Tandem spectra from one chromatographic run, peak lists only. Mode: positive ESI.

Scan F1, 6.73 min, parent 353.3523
114.091 19 / 125.139 19 / 129.102 18 / 143.116 19 / 195.097 18 / 222.225 20 / 289.176 18 / 314.040 18 / 331.303 55 / 353.352 100

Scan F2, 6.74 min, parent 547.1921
233.079 40 / 267.164 20 / 337.105 100 / 338.106 21 / 365.138 16 / 386.025 16 / 480.133 16 / 518.986 16 / 527.007 19 / 527.504 17

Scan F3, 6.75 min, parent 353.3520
101.042 30 / 105.036 36 / 111.114 28 / 207.069 27 / 213.193 32 / 313.291 32 / 331.217 31 / 331.303 55 / 351.248 32 / 353.352 100

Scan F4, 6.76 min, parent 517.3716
145.047 28 / 217.057 24 / 365.143 27 / 374.222 26 / 406.356 35 / 422.083 28 / 431.295 22 / 496.919 26 / 515.325 24 / 517.374 100

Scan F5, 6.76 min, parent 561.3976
101.072 59 / 234.056 73 / 256.105 48 / 279.184 55 / 309.004 62 / 326.338 57 / 337.103 54 / 403.180 55 / 432.212 50 / 561.398 100

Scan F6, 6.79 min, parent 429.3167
181.100 21 / 220.802 21 / 256.793 19 / 301.181 20 / 311.151 27 / 311.293 60 / 313.308 29 / 374.991 21 / 407.055 25 / 429.317 100

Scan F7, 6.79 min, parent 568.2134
172.095 17 / 194.090 16 / 234.122 14 / 254.094 18 / 268.108 15 / 337.106 100 / 365.144 13 / 440.268 16 / 442.494 15 / 470.058 13

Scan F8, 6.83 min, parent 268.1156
87.041 28 / 155.152 35 / 160.056 30 / 194.131 39 / 207.129 34 / 212.147 28 / 221.153 29 / 236.058 39 / 246.025 35 / 268.114 100

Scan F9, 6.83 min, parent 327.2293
89.059 63 / 137.139 52 / 160.071 47 / 224.075 59 / 252.058 50 / 285.273 81 / 293.045 49 / 303.275 48 / 325.198 100 / 327.227 60

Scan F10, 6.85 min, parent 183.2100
97.968 100 / 101.946 45 / 105.033 40 / 113.964 59 / 119.084 40 / 125.067 54 / 142.977 59 / 143.998 69 / 165.092 57 / 169.118 48

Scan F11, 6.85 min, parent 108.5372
99.952 84 / 106.031 100

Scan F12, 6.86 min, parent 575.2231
128.076 50 / 217.080 46 / 233.081 100 / 261.125 46 / 264.189 44 / 317.711 56 / 337.102 93 / 337.158 56 / 365.134 85 / 366.136 51

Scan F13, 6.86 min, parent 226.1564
84.959 28 / 105.033 24 / 144.100 25 / 171.115 28 / 191.146 24 / 203.137 23 / 204.138 23 / 205.134 28 / 222.163 28 / 226.158 100

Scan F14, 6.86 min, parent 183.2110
95.942 64 / 97.969 100 / 105.052 71 / 111.120 71 / 111.981 53 / 124.039 71 / 158.981 53 / 159.988 71 / 167.074 61 / 169.110 65

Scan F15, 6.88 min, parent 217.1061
105.033 57 / 106.033 24 / 141.092 29 / 158.078 26 / 173.060 33 / 174.016 28 / 197.013 24 / 198.189 25 / 207.135 34 / 217.106 100

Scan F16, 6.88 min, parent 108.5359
77.356 4 / 89.499 50 / 98.509 100 / 108.535 35

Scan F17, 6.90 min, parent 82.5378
82.538 100

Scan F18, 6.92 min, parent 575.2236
145.083 32 / 230.127 33 / 261.112 76 / 332.295 33 / 337.108 61 / 365.139 100 / 366.147 81 / 367.146 35 / 510.820 34 / 565.986 51

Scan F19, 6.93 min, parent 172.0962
87.043 44 / 88.949 44 / 94.060 42 / 113.030 41 / 114.091 43 / 119.017 52 / 129.982 39 / 149.936 54 / 158.063 46 / 172.095 100

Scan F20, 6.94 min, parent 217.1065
84.957 50 / 95.089 41 / 105.038 51 / 136.072 45 / 140.069 49 / 149.013 51 / 156.072 48 / 195.045 50 / 212.115 53 / 217.103 100

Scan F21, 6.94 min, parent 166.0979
84.961 43 / 93.070 34 / 96.077 39 / 124.086 100 / 125.088 43 / 125.985 79 / 126.061 51 / 143.997 64 / 149.022 39 / 162.006 43

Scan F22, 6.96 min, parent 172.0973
87.047 92 / 93.022 71 / 114.089 57 / 118.032 43 / 127.133 57 / 128.035 71 / 130.963 54 / 131.084 44 / 143.995 34 / 172.100 100

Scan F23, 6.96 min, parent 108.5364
97.032 100 / 97.990 69 / 98.012 80

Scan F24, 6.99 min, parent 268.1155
101.062 31 / 167.107 30 / 172.097 31 / 186.112 100 / 203.143 31 / 209.025 44 / 212.993 32 / 247.065 42 / 249.157 36 / 268.114 32

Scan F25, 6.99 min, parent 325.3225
85.104 53 / 172.091 44 / 212.028 51 / 223.139 52 / 249.254 47 / 265.137 48 / 267.272 44 / 285.284 47 / 307.225 45 / 325.324 100

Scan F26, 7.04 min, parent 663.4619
165.014 25 / 304.249 24 / 337.104 39 / 338.104 24 / 353.075 19 / 353.352 19 / 416.064 20 / 435.894 21 / 437.182 20 / 663.460 100

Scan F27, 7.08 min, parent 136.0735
94.064 11 / 103.018 25 / 104.064 4 / 109.074 25 / 119.089 23 / 136.071 100

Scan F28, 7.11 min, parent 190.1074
87.043 42 / 130.085 57 / 131.095 37 / 150.122 24 / 164.017 17 / 175.085 17 / 190.110 100

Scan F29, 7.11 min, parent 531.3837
172.094 15 / 320.913 14 / 403.927 17 / 423.744 16 / 469.679 17 / 473.651 12 / 485.537 13 / 495.113 13 / 510.969 14 / 531.384 100

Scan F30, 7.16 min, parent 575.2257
97.102 30 / 267.044 31 / 337.104 44 / 347.024 28 / 365.137 100 / 366.134 99 / 472.961 28 / 516.832 31 / 530.307 26 / 573.403 28

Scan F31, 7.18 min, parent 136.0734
123.934 27 / 136.076 100

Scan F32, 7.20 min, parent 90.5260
77.999 83 / 79.018 63 / 80.014 34 / 88.024 100

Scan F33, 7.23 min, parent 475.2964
147.053 50 / 172.099 46 / 224.114 48 / 251.049 62 / 261.109 45 / 307.109 100 / 308.113 59 / 363.172 96 / 373.073 62 / 419.234 67

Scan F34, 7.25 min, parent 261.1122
101.061 100 / 118.155 63 / 137.132 63 / 167.079 90 / 189.112 67 / 203.038 63 / 208.875 72 / 217.139 56 / 245.153 64 / 259.159 53

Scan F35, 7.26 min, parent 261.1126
132.987 22 / 135.056 18 / 153.992 23 / 202.101 16 / 202.783 20 / 203.108 17 / 232.104 20 / 239.095 18 / 243.028 27 / 261.113 100

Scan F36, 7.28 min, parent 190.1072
87.046 76 / 88.077 43 / 109.101 30 / 119.060 34 / 121.967 34 / 122.097 38 / 130.086 35 / 167.977 36 / 172.083 42 / 190.105 100

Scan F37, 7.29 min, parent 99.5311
97.034 100 / 98.008 73

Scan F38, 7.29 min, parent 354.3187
147.084 20 / 149.102 24 / 285.179 21 / 313.291 24 / 314.297 23 / 331.305 100 / 333.308 30 / 338.341 38 / 352.254 27 / 354.323 49

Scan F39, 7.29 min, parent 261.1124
114.063 25 / 163.099 15 / 171.042 24 / 195.019 24 / 202.087 21 / 203.126 22 / 228.060 25 / 243.115 26 / 243.161 24 / 261.114 100

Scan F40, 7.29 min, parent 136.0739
92.047 41 / 136.073 100

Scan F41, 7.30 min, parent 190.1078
87.043 93 / 116.974 34 / 118.060 29 / 123.114 42 / 130.085 66 / 131.087 41 / 167.045 27 / 172.089 34 / 190.104 100

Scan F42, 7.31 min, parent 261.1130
125.161 13 / 156.942 21 / 160.044 15 / 183.093 21 / 183.128 15 / 217.160 19 / 245.075 17 / 251.951 19 / 259.223 16 / 261.114 100

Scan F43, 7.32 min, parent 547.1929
125.110 17 / 158.008 14 / 232.107 17 / 233.080 14 / 281.061 15 / 328.857 16 / 337.105 100 / 338.102 46 / 431.200 16 / 545.396 26

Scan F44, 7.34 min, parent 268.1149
82.950 49 / 87.048 52 / 130.048 45 / 152.182 45 / 161.092 45 / 172.099 82 / 186.110 89 / 194.132 44 / 212.137 47 / 268.116 100

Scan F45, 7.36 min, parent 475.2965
186.114 28 / 251.049 100 / 307.110 57 / 310.047 25 / 358.770 30 / 363.167 39 / 364.168 40 / 380.320 24 / 419.236 33 / 475.304 35

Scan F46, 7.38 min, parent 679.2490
135.114 13 / 233.074 22 / 259.147 13 / 337.104 61 / 365.135 100 / 365.250 14 / 366.139 21 / 379.169 14 / 638.480 15 / 677.474 22

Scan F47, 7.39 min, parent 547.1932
181.129 18 / 202.104 23 / 204.076 17 / 232.053 19 / 255.098 19 / 295.152 18 / 337.103 100 / 338.105 47 / 446.153 19 / 482.999 17

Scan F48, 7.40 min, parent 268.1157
150.097 26 / 158.163 25 / 160.056 33 / 172.098 63 / 179.179 25 / 186.113 42 / 187.110 36 / 211.200 25 / 215.140 33 / 268.115 100

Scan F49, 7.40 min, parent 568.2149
241.187 19 / 250.093 22 / 254.098 27 / 254.187 18 / 255.123 22 / 261.109 19 / 337.106 100 / 338.110 31 / 365.122 28 / 369.923 19

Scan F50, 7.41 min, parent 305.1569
107.084 41 / 179.139 52 / 199.175 58 / 220.058 50 / 237.117 43 / 247.196 63 / 281.214 48 / 295.197 42 / 303.164 62 / 305.154 100

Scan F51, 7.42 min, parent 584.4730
87.045 53 / 133.085 49 / 235.018 52 / 261.106 53 / 268.113 70 / 296.910 43 / 337.104 100 / 367.140 49 / 551.320 44 / 567.453 66

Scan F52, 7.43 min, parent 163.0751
84.961 72 / 105.035 83 / 121.102 100 / 144.990 80

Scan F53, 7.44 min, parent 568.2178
173.108 25 / 234.089 25 / 252.134 32 / 300.112 23 / 337.106 100 / 338.107 41 / 365.132 25 / 428.340 22 / 550.517 26 / 553.208 22

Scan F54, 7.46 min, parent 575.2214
135.000 39 / 206.900 39 / 217.110 38 / 261.105 100 / 332.998 47 / 337.103 90 / 365.141 46 / 366.139 76 / 516.950 32 / 573.436 34

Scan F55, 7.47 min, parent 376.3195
178.121 26 / 235.183 34 / 249.160 31 / 251.125 38 / 321.173 26 / 331.263 47 / 334.317 29 / 337.213 28 / 341.204 44 / 376.322 100

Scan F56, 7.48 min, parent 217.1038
101.064 31 / 105.038 42 / 114.053 26 / 120.870 23 / 157.002 38 / 158.081 35 / 173.100 27 / 178.105 30 / 183.099 26 / 217.105 100

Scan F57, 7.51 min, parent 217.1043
106.039 17 / 153.130 43 / 158.084 35 / 173.113 34 / 175.107 32 / 198.124 23 / 204.050 29 / 211.204 31 / 213.161 32 / 217.105 100

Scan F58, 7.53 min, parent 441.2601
107.071 25 / 125.070 28 / 161.021 26 / 219.996 30 / 310.979 31 / 358.853 25 / 396.200 27 / 410.374 30 / 439.509 26 / 441.263 100

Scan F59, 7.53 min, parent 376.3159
113.142 87 / 149.098 88 / 156.141 100 / 196.123 72 / 261.105 87 / 262.109 72 / 289.192 81 / 315.218 90 / 346.317 72 / 357.205 87

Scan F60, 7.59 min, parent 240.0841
83.089 27 / 85.108 33 / 95.079 26 / 105.031 26 / 109.967 31 / 123.119 29 / 158.083 52 / 172.098 100 / 184.209 39 / 240.086 51

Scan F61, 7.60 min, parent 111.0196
88.006 52 / 97.006 68 / 100.009 100 / 109.030 12

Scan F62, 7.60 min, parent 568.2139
172.104 33 / 178.790 22 / 190.053 25 / 194.140 21 / 254.098 40 / 284.022 24 / 337.104 100 / 338.103 35 / 530.344 23 / 551.470 21

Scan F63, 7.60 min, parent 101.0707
79.018 29 / 88.021 31 / 98.006 22 / 101.071 100

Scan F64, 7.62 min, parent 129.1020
102.064 87 / 129.105 100

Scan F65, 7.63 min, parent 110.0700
97.010 61 / 98.016 39 / 99.016 68 / 101.008 6 / 101.100 17 / 101.881 17 / 106.018 47 / 110.071 100

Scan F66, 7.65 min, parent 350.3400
155.125 44 / 233.079 44 / 235.235 40 / 263.179 41 / 289.141 41 / 320.720 54 / 321.069 42 / 326.266 50 / 339.788 40 / 350.336 100

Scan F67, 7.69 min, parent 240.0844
80.947 28 / 163.081 37 / 169.128 32 / 169.154 35 / 172.098 100 / 173.105 33 / 180.082 38 / 181.127 38 / 223.163 36 / 240.085 84

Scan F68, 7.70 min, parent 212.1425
99.079 49 / 123.043 38 / 126.090 48 / 130.087 38 / 149.059 95 / 150.064 50 / 166.086 45 / 170.943 39 / 193.122 44 / 212.141 100

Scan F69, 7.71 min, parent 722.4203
221.177 17 / 266.170 11 / 337.104 100 / 338.111 17 / 338.140 16 / 338.776 13 / 339.108 13 / 363.906 13 / 408.307 22 / 685.410 14

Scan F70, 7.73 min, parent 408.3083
81.019 21 / 94.026 28 / 136.070 21 / 221.175 100 / 222.184 33 / 250.178 82 / 251.182 33 / 266.171 65 / 362.306 31 / 406.329 26

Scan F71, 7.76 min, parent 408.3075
81.019 42 / 136.095 37 / 206.150 44 / 221.178 100 / 222.176 40 / 250.178 96 / 266.172 77 / 267.180 41 / 278.210 54 / 360.322 44

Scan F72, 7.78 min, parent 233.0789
86.098 6 / 87.044 7 / 95.075 8 / 134.085 10 / 167.068 8 / 172.099 15 / 173.102 7 / 188.120 10 / 190.103 10 / 233.079 100

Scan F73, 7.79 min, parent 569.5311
172.096 39 / 184.103 31 / 252.144 29 / 254.105 35 / 337.106 100 / 337.165 27 / 338.104 29 / 365.139 33 / 567.969 32 / 569.531 87

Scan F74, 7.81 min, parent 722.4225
97.065 12 / 107.966 11 / 184.889 11 / 250.178 11 / 337.105 100 / 338.105 25 / 360.332 12 / 366.137 10 / 406.331 13 / 408.306 17

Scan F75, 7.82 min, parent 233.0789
158.083 6 / 161.036 5 / 170.849 4 / 172.098 34 / 173.105 9 / 173.972 8 / 177.098 6 / 177.199 5 / 216.127 7 / 233.079 100

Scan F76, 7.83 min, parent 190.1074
87.046 50 / 130.088 58 / 135.093 28 / 147.027 29 / 150.109 35 / 156.077 40 / 160.086 40 / 166.961 29 / 172.089 29 / 190.105 100

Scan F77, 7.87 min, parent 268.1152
101.060 18 / 109.101 18 / 172.098 30 / 186.112 74 / 203.134 20 / 209.076 18 / 210.946 21 / 224.793 26 / 238.165 19 / 268.116 100

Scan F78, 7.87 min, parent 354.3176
99.061 23 / 113.080 35 / 155.122 19 / 295.283 19 / 313.296 23 / 331.303 28 / 332.304 21 / 333.307 25 / 349.315 20 / 354.319 100

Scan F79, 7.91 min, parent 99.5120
87.006 100 / 99.511 100

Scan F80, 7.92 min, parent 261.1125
138.074 96 / 154.042 20 / 164.981 71 / 172.024 68 / 183.091 48 / 186.117 100 / 188.121 74 / 225.139 55 / 244.120 46

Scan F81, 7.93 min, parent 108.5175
108.057 100

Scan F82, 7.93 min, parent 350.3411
138.135 68 / 172.120 71 / 238.939 69 / 267.142 100 / 304.149 65 / 305.127 64 / 308.243 78 / 309.333 65 / 325.678 71 / 333.329 61

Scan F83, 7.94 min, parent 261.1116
101.060 100 / 150.095 58 / 169.048 45 / 176.092 80 / 185.071 64 / 187.114 75 / 221.142 91 / 230.125 97 / 233.062 72 / 259.073 86

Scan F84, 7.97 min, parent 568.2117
194.082 14 / 225.128 13 / 229.010 15 / 254.100 12 / 255.120 15 / 337.105 100 / 338.106 24 / 428.039 14 / 451.270 13 / 551.567 13

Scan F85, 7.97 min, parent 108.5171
89.505 100 / 98.516 74

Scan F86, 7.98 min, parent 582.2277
239.003 51 / 268.114 100 / 269.261 49 / 271.976 53 / 281.011 52 / 337.106 80 / 340.221 53 / 365.128 69 / 408.937 49 / 579.518 58

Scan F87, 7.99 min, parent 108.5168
108.042 40 / 108.078 100

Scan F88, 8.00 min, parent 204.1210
87.039 71 / 92.104 16 / 101.059 71 / 116.952 40 / 122.071 65 / 130.091 74 / 143.974 58 / 144.100 56 / 158.085 63 / 204.124 100

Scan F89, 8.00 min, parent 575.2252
261.108 39 / 305.849 23 / 337.103 38 / 365.133 100 / 366.134 32 / 439.263 23 / 554.522 21 / 572.394 23 / 573.429 32 / 573.460 23

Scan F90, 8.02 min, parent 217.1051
153.943 15 / 158.083 14 / 158.165 9 / 160.091 25 / 172.049 27 / 172.094 14 / 175.112 25 / 180.784 7 / 217.107 100

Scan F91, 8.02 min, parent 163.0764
90.976 80 / 94.062 44 / 105.037 53 / 117.961 63 / 122.077 60 / 123.099 45 / 123.960 55 / 145.045 61 / 145.975 68 / 163.073 100

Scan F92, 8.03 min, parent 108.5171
98.510 100 / 102.082 48

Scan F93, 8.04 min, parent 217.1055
101.058 17 / 133.931 16 / 135.926 19 / 149.190 17 / 157.075 16 / 158.078 24 / 160.066 21 / 182.964 26 / 201.079 22 / 217.106 100

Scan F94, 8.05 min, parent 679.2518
233.079 4 / 337.106 47 / 338.107 16 / 339.122 6 / 364.255 5 / 365.136 100 / 366.140 20 / 367.145 7 / 367.392 5 / 677.468 6

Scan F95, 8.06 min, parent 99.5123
88.004 57 / 97.010 64 / 99.516 100

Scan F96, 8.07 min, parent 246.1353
101.062 49 / 124.086 100 / 135.977 57 / 161.104 53 / 162.108 54 / 172.095 54 / 186.112 72 / 190.108 50 / 221.154 59 / 222.000 50

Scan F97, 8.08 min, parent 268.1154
87.046 12 / 101.060 11 / 124.091 11 / 151.095 11 / 171.875 13 / 172.096 35 / 173.100 12 / 184.007 12 / 186.111 44 / 268.118 100

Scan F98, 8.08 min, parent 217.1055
87.043 24 / 117.034 28 / 133.933 28 / 136.081 34 / 145.073 21 / 158.079 40 / 160.079 38 / 176.126 42 / 193.996 34 / 217.106 100

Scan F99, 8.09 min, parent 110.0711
84.956 35 / 88.012 26 / 97.006 37 / 110.073 100

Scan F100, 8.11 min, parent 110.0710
90.009 39 / 93.043 37 / 110.074 100

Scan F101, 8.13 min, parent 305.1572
106.039 22 / 140.116 22 / 220.068 27 / 228.126 26 / 238.076 25 / 263.140 27 / 267.054 28 / 277.164 25 / 287.230 26 / 305.160 100

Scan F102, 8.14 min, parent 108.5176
87.004 100

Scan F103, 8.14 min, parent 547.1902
152.037 70 / 202.067 46 / 233.077 71 / 233.111 47 / 255.139 60 / 320.813 45 / 337.107 100 / 338.108 84 / 406.031 46 / 417.164 56

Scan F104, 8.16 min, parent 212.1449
105.031 34 / 130.084 21 / 149.061 32 / 151.117 34 / 153.091 29 / 156.990 22 / 172.078 22 / 177.114 35 / 178.105 25 / 212.145 100

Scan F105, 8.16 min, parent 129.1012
85.075 30 / 129.102 100

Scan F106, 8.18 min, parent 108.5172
85.333 100 / 96.082 12

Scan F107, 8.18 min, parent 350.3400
101.074 54 / 127.106 56 / 152.973 50 / 159.182 52 / 165.027 40 / 227.202 44 / 228.276 63 / 235.131 40 / 333.303 45 / 350.345 100

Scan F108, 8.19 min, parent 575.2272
147.077 52 / 190.111 68 / 206.120 70 / 231.091 53 / 337.102 100 / 339.114 50 / 345.126 48 / 365.135 93 / 366.137 51 / 573.437 96

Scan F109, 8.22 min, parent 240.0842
85.103 88 / 87.048 60 / 95.085 58 / 106.041 64 / 109.101 77 / 133.104 66 / 163.079 74 / 172.098 100 / 198.222 54 / 219.192 62

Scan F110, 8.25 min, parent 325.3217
87.989 49 / 99.079 45 / 109.101 55 / 141.123 43 / 224.239 52 / 250.181 44 / 266.184 44 / 285.282 46 / 299.255 57 / 325.323 100

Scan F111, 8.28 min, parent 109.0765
107.962 23 / 108.083 32 / 109.076 100 / 109.097 28

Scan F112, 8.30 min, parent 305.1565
181.084 16 / 192.092 27 / 220.064 35 / 228.105 16 / 239.108 23 / 245.125 18 / 279.087 21 / 285.271 16 / 289.265 20 / 305.155 100

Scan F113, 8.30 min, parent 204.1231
119.058 45 / 121.071 36 / 123.105 40 / 131.063 42 / 159.169 37 / 160.091 38 / 162.909 37 / 184.182 38 / 187.135 45 / 204.125 100

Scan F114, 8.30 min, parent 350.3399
89.061 12 / 214.082 15 / 239.126 14 / 265.111 15 / 266.180 15 / 280.155 16 / 312.108 13 / 333.289 24 / 348.150 13 / 350.338 100

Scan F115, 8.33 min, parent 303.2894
103.075 42 / 111.114 63 / 116.969 53 / 159.109 44 / 171.135 54 / 244.105 51 / 249.188 40 / 285.274 100 / 286.284 62 / 301.135 48

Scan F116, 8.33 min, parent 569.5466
95.085 20 / 97.102 24 / 112.122 17 / 156.980 24 / 267.269 100 / 268.274 28 / 269.274 17 / 285.277 86 / 337.104 65 / 338.108 21

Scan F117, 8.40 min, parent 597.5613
117.039 15 / 149.061 14 / 177.156 18 / 204.155 15 / 329.308 15 / 365.136 41 / 367.213 14 / 575.404 15 / 594.927 17 / 597.560 100

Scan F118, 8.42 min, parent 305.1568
145.097 31 / 163.913 37 / 220.158 32 / 265.102 32 / 268.176 29 / 285.279 30 / 288.131 34 / 289.276 28 / 289.696 42 / 305.156 100

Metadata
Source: Homo sapiens
MS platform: maXis (Bruker Daltonics maXis series)
Preparation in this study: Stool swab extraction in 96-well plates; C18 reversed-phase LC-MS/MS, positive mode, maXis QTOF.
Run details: material: human stool
Title: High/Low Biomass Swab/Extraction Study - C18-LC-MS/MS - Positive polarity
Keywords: HighBiomass, LowBiomass
Repository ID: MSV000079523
